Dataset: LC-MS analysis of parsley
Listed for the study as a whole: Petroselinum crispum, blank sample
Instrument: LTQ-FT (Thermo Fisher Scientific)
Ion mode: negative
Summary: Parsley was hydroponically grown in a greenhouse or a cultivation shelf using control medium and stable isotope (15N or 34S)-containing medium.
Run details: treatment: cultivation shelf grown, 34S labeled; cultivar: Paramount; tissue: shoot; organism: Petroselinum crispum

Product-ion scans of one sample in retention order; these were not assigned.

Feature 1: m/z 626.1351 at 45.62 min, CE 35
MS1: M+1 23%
>50%: m/z 563.335
15-50%: m/z 505.348; 204.826
4-15%: m/z 357.241; 241.302; 607.457

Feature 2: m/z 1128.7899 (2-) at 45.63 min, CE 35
>50%: m/z 563.251; 564.231
<4%: m/z 431.302

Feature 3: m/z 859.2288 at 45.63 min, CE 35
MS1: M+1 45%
>50%: m/z 841.601; 521.654
15-50%: m/z 563.334; 822.178; 708.364; 840.877; 682.607; 811.175; 651.225; 816.515; 823.845; 399.269; 796.973; 678.589

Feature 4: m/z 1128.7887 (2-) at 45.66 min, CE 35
>50%: m/z 563.247; 564.252
<4%: m/z 431.146

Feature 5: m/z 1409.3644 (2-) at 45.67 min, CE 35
>50%: m/z 1211.360

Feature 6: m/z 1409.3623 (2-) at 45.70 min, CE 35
>50%: m/z 708.450

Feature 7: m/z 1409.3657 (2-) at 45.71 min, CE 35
>50%: m/z 1390.203

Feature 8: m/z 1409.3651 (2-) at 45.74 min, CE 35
>50%: m/z 719.786

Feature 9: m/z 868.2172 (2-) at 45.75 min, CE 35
>50%: m/z 747.979; 563.261
15-50%: m/z 849.938; 1171.043; 735.591; 849.117; 691.364; 777.515; 564.168; 1172.560; 781.452; 835.497; 775.505; 1010.372

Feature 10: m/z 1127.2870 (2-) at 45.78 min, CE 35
>50%: m/z 563.360
4-15%: m/z 429.402; 694.228
<4%: m/z 833.171

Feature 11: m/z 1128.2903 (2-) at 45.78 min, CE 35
>50%: m/z 563.243
<4%: m/z 564.324; 431.190

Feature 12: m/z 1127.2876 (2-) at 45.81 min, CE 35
>50%: m/z 563.238
<4%: m/z 1091.621; 654.512; 1040.417; 413.157; 951.690; 431.219
